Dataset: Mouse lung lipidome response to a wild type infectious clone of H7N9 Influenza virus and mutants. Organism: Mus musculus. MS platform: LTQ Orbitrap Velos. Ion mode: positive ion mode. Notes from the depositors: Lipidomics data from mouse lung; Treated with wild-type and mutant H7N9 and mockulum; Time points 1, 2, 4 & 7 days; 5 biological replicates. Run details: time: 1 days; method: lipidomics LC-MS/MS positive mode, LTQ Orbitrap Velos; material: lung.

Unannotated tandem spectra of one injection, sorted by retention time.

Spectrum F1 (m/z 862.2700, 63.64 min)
  802.649  1000
  803.754  886
  677.821  385
  844.604  245
  590.713  238
  775.687  229
  817.052  168
  676.774  154
  355.160  150
  678.700  147
  743.671  137
  563.611  132
  281.054  124
  356.180  98
  573.475  91
  818.626  89
  842.057  88
  773.827  86
  463.432  86
  549.414  85
  603.424  82
  409.238  80
  742.610  80
  551.444  78
  635.702  74
  807.207  70
  605.472  70
  589.586  69

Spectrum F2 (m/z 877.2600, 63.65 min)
  735.786  1000
  736.793  698
  859.859  654
  833.675  623
  841.758  337
  818.624  297
  858.878  228
  371.176  214
  549.577  203
  603.569  195
  577.627  182
  355.141  174
  745.583  140
  813.965  137
  734.824  127
  634.556  114
  834.878  112
  445.240  109
  832.745  102
  430.141  97
  816.873  96
  372.186  96
  184.111  92
  860.820  85
  817.683  80
  288.146  74
  840.646  74
  605.651  71

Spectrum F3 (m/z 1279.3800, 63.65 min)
  1153.135  1000
  1217.920  880
  918.894  877
  1226.252  843
  1261.045  815
  1235.339  688
  1262.947  667
  655.792  636
  838.917  509
  771.875  489
  697.466  467
  657.622  433
  559.339  417
  473.415  384
  899.688  355
  1184.113  336
  1135.318  308
  1162.850  305
  668.193  265
  849.753  261
  944.965  253
  1221.159  241
  431.090  208
  521.597  207
  824.801  187
  1236.512  157
  770.640  155
  1138.257  119

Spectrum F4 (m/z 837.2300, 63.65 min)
  653.601  1000
  357.066  542
  358.066  395
  149.044  340
  777.593  316
  356.069  312
  654.610  307
  221.083  251
  301.058  213
  355.068  205
  146.981  202
  359.062  197
  299.060  173
  223.080  167
  283.047  163
  300.061  155
  287.005  148
  361.025  141
  222.083  138
  151.041  123
  652.596  120
  302.058  119
  778.602  119
  225.042  118
  282.050  113
  239.094  112
  184.072  111
  281.050  109

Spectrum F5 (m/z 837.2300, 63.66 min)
  777.657  1000
  357.069  913
  358.052  533
  356.077  485
  778.659  433
  355.080  391
  359.042  339
  283.027  192
  281.047  137
  282.027  133
  506.113  117
  505.114  117
  819.136  113
  431.113  109
  507.151  95
  360.039  89
  268.968  84
  776.724  83
  284.009  81
  266.975  78
  432.103  72
  433.103  60
  653.699  55
  430.110  54
  267.967  51
  342.988  51
  504.159  50
  820.141  48

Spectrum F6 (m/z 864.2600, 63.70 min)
  805.660  1000
  804.713  237
  818.830  202
  681.710  185
  845.743  184
  576.682  171
  846.773  127
  678.733  105
  776.686  81
  563.736  79
  564.560  73
  777.575  72
  608.700  67
  550.615  61
  657.754  55
  800.851  49
  592.728  48
  562.456  47
  184.103  45
  806.475  44
  617.549  44
  281.034  40
  519.005  39
  503.230  38
  521.628  38
  723.274  37
  560.634  35
  358.204  35

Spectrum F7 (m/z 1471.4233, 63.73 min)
  873.629  1000
  599.580  366
  897.671  230
  855.507  164
  851.459  151
  577.737  107
  898.387  78
  854.540  76
  896.590  61
  1409.534  60
  899.514  53
  1435.163  45
  882.622  30
  877.803  30
  879.694  26
  775.705  24
  429.189  23
  597.608  21

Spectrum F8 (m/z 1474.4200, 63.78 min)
  873.581  1000
  875.565  665
  874.909  394
  599.572  258
  855.523  88
  877.011  74
  601.536  66
  590.587  50
  899.760  49
  857.651  33
  847.498  29

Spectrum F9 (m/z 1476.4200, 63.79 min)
  876.624  1000
  875.640  445
  874.603  358
  601.643  230
  873.619  210
  600.557  176
  877.498  167
  902.721  153
  878.154  146
  599.722  74
  709.193  67
  859.643  55
  1374.237  52
  903.621  52
  857.530  40
  899.680  37
  1196.067  34
  602.621  33
  603.657  29

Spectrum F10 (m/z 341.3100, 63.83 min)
  285.317  1000
  267.284  467
  324.990  393
  326.063  258
  95.101  235
  323.255  225
  109.081  225
  97.090  214
  281.274  181
  111.088  147
  81.091  147
  123.091  135
  137.069  129
  299.304  82
  305.265  53
  165.144  47
  193.201  40
  295.290  36
  209.143  36
  99.128  35
  153.187  34
  253.250  32
  263.223  32
  113.151  29
  268.114  29
  125.161  28
  139.042  27
  235.041  26

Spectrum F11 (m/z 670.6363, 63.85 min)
  397.331  1000
  565.621  539
  383.332  420
  537.503  360
  551.541  354
  607.697  278
  652.691  268
  670.645  238
  411.372  192
  425.470  151
  523.570  147
  651.738  124
  653.512  94
  369.309  92
  634.639  83
  312.369  76
  313.254  71
  311.304  69
  635.559  62
  572.562  60
  330.284  46
  329.148  34
  388.252  32
  355.316  31
  387.259  30
  404.271  29
  283.252  28
  482.444  25

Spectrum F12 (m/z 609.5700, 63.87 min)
  268.209  1000
  267.219  990
  249.195  224
  269.247  217
  250.291  186
  137.030  129
  151.036  103
  591.645  98
  325.314  64
  326.391  61
  165.110  55
  138.089  54
  152.050  48
  553.477  45
  179.199  44
  323.338  43
